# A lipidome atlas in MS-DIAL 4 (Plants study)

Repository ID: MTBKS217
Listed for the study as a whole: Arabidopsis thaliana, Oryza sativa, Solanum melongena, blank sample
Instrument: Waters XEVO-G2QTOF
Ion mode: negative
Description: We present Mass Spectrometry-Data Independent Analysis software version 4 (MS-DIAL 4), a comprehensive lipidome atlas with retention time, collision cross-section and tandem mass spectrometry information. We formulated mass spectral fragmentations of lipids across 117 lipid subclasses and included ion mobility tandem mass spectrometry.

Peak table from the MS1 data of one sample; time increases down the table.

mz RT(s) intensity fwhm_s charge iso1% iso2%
888.6693 350 1.6e3 7 1 41 -
968.6695 350 9.9e2 8 - - -
869.6504 350 3.4e3 4 - - -
1073.7385 351 3.3e3 4 1 68 24
1073.7283 351 3.1e3 7 1 72 26
100.9326 351 2.8e3 20 - - -
1063.7055 351 8.7e2 3 1 58 53
158.9754 351 2.7e3 46 - - -
870.6475 351 2.3e3 5 - - -
813.6113 352 1.1e3 5 - - -
871.6329 352 1.9e3 4 - - -
176.8429 352 1.4e3 4 - - -
881.6508 352 5.8e3 4 1 55 -
898.6652 352 9.4e2 5 - - -
1007.7331 353 1.7e3 4 - - -
742.6456 354 9.2e2 3 - - -
831.6357 355 7.7e3 5 1 60 15
842.6158 355 2.9e3 5 - - -
718.6102 355 2.3e3 5 1 40 41
745.6303 355 2.2e3 6 - - -
682.6359 355 9.6e2 4 - - -
857.6508 356 3.0e4 6 1 59 18
728.6400 356 7.3e3 5 1 49 -
847.6213 356 2.3e3 5 1 60 42
874.6456 357 1.2e3 14 1 69 -
563.5049 357 8.8e2 7 - - -
780.6275 358 1.2e3 7 - - -
930.7270 358 9.2e2 9 1 64 -
710.6294 359 1.9e4 6 1 50 11
740.6407 359 1.2e4 6 1 53 15
824.6093 359 5.2e3 6 1 40 -
730.6149 359 3.4e3 11 1 50 44
757.6323 359 3.4e3 6 1 51 -
854.6210 359 3.2e3 7 1 78 -
727.6207 359 3.1e3 6 - - -
700.6032 359 2.8e3 8 1 39 -
899.7006 359 2.1e3 5 - - -
694.6359 359 1.5e3 4 - - -
778.6647 359 9.5e2 9 - - -
748.6545 359 8.6e2 6 - - -
883.6678 361 1.5e4 6 1 61 20
1027.7548 361 2.0e3 9 - - -
1028.7425 361 9.0e2 7 1 80 -
826.6340 362 1.4e4 6 1 58 16
914.6858 362 3.7e3 9 1 85 23
598.5565 362 2.3e3 7 1 57 14
644.5620 363 5.6e3 8 1 42 -
587.5028 364 2.2e3 4 1 30 -
856.6342 364 8.6e2 4 - - -
845.6531 365 5.2e3 9 1 73 -
983.7314 365 3.4e3 4 1 49 -
1053.7599 365 9.4e2 4 1 61 -
764.6126 366 3.6e3 6 1 50 17
847.6306 366 2.0e3 6 1 40 -
857.6520 366 1.6e4 5 1 59 -
912.7192 366 1.4e3 5 1 46 -
869.5608 369 9.9e3 5 1 69 23
957.7061 370 9.6e2 6 - - -
712.6456 371 2.1e3 5 1 52 -
871.6637 371 1.2e3 4 1 76 -
841.6540 371 1.2e3 5 - - -
859.6686 374 3.6e4 6 1 64 19
1003.7488 374 2.9e3 5 1 53 19
849.6383 374 2.2e3 7 1 85 54
1004.7491 374 1.4e3 6 1 41 -
852.6464 374 1.1e3 7 - - -
741.6336 374 9.1e2 3 - - -
754.6587 375 2.4e4 5 1 46 12
860.6701 375 2.0e4 7 1 35 9
744.6284 375 5.4e3 7 1 56 38
868.6347 375 5.3e3 6 1 68 28
771.6491 375 5.2e3 6 1 51 17
724.6469 375 3.3e3 5 1 45 -
708.6561 375 2.1e3 5 1 57 17
793.6829 375 1.4e3 7 1 69 -
792.6847 375 1.3e3 6 - - -
871.6547 375 1.0e3 3 - - -
806.6225 375 9.4e2 5 - - -
587.5027 376 1.0e3 5 - - -
1029.7636 377 6.1e3 6 1 68 25
912.6786 377 1.3e3 5 1 62 -
840.6479 378 2.6e3 10 - - -
959.7341 378 1.7e3 4 1 44 -
960.7279 379 1.2e3 5 - - -
1101.7692 379 1.1e3 3 1 49 -
917.7070 380 8.5e2 8 1 57 -
869.5701 380 1.1e3 2 1 83 -
928.7058 380 9.7e2 5 - - -
828.6531 381 1.1e3 4 - - -
916.7030 381 1.6e3 8 - - -
1055.7819 381 1.2e3 6 1 55 -
451.4533 382 1.1e3 3 1 44 -
1057.7650 383 8.4e2 5 - - -
769.6766 384 1.1e3 3 1 15 17
885.6839 384 9.8e3 7 1 56 25
875.6605 384 1.7e3 6 1 61 59
758.6515 384 1.5e3 8 - - -
591.5375 386 4.1e3 7 1 41 -
870.6428 386 1.3e3 5 1 77 -
773.6625 386 1.0e3 3 1 58 -
756.6708 386 3.1e3 7 1 46 -
746.6470 386 1.4e3 5 1 47 43
911.7028 387 1.1e3 5 1 72 -
1005.7647 389 1.1e4 5 1 74 23
738.6621 390 6.1e3 5 1 52 14
755.6545 390 2.3e3 4 - - -
852.6424 390 2.1e3 5 1 62 -
728.6345 390 1.8e3 5 1 46 38
882.6526 390 9.5e2 11 - - -
768.6745 390 2.7e3 11 1 44 -
854.6653 392 4.7e3 6 1 50 -
695.4656 392 9.9e2 31 - - -
873.6850 393 1.9e3 5 1 72 -
1031.7784 393 3.9e3 7 1 78 -
942.7130 393 1.4e3 9 - - -
626.5899 394 1.7e3 5 1 51 13
672.5946 394 4.9e3 3 1 50 16
942.7213 394 1.4e3 7 1 69 -
885.6836 394 6.6e3 5 1 62 -
875.6601 394 1.3e3 5 1 53 48
1033.7728 394 1.1e3 5 - - -
1443.9256 395 1.2e3 8 - - -
545.4951 398 2.5e4 6 1 39 -
705.4810 398 2.0e3 4 1 40 -
1444.9419 398 1.2e3 14 - - -
608.4916 399 1.8e3 5 - - -
740.6781 400 1.6e3 4 - - -
1059.7815 400 1.2e3 7 1 51 -
868.6798 401 1.8e3 9 1 41 -
1057.7936 401 1.7e3 8 - - -
887.6996 403 1.6e4 6 1 49 20
877.6696 403 2.3e3 6 1 53 35
904.6951 403 1.4e3 6 1 63 -
880.6774 403 8.3e2 7 1 45 -
1058.8024 403 1.1e3 7 - - -
752.6753 403 9.5e2 8 1 54 -
782.6887 404 1.9e3 6 1 47 21
772.6599 404 1.2e3 5 1 31 30
896.6651 404 9.3e2 4 1 53 -
1007.7780 406 2.6e3 4 1 66 28
914.7180 406 9.3e2 3 - - -
671.4678 407 1.2e3 52 - - -
180.8399 409 9.7e2 33 - - -
1445.9512 410 2.7e3 10 - - -
1446.9566 411 1.9e3 10 1 58 -
695.4631 411 1.0e3 5 - - -
913.7165 413 2.7e3 6 1 73 33
559.5113 414 1.3e4 5 1 40 10
1033.7942 414 4.1e3 6 1 72 53
719.4967 414 1.1e3 5 - - -
903.6928 414 1.0e3 5 1 52 -
695.4724 415 1.0e3 5 1 48 -
622.5052 415 9.3e2 3 - - -
479.4848 415 1.8e3 4 1 37 -
1062.7903 417 1.2e3 6 - - -
1059.8153 417 8.5e2 8 - - -
862.6199 418 6.8e3 4 1 64 30
882.6974 420 3.2e3 6 1 60 21
913.7191 422 2.2e3 5 - - -
1447.9671 424 1.6e3 12 - - -
914.7201 424 1.1e3 6 1 71 -
697.4783 427 1.0e3 4 - - -
1448.9724 427 1.2e3 14 - - -
657.5586 428 2.3e3 6 - - -
609.5045 428 2.1e3 6 1 45 48
573.5266 428 1.1e5 5 1 44 10
733.5096 428 6.1e3 6 1 51 20
636.5232 428 5.3e3 5 1 36 9
1148.0582 428 2.4e3 4 1 89 43
1037.7890 429 2.7e3 6 1 71 29
479.4843 429 1.2e3 6 - - -
896.7117 430 1.0e3 9 - - -
915.7293 430 4.3e3 6 1 53 23
937.5369 434 1.8e3 2 - - -
951.5288 434 1.1e3 5 - - -
1063.8170 435 1.3e3 4 - - -
1064.8043 435 1.0e3 6 1 31 -
562.5327 436 8.5e2 4 - - -
938.5400 436 1.8e3 2 1 49 -
1061.8289 436 1.2e3 3 1 80 -
952.5168 436 9.7e2 2 - - -
747.5164 437 8.5e2 6 - - -
587.5419 438 8.4e3 9 1 46 -
937.5278 440 2.2e3 2 1 60 -
941.7432 441 2.5e3 5 - - -
589.5476 441 1.1e3 8 - - -
561.5277 441 1.4e3 12 - - -
931.7249 441 9.0e2 2 1 46 -
942.7484 442 1.5e3 3 - - -
910.7217 442 9.8e2 9 - - -
574.5319 443 1.2e3 5 - - -
180.8399 444 1.2e3 28 - - -
100.9331 444 3.1e3 85 - - -
158.9753 445 3.2e3 284 - - -
937.5360 446 2.3e3 1 1 54 36
508.5161 446 1.0e3 4 1 35 -
1039.8018 447 9.9e2 5 - - -
507.5160 447 2.5e3 7 - - -
575.5365 448 1.0e3 10 - - -
669.4459 449 9.3e2 4 - - -
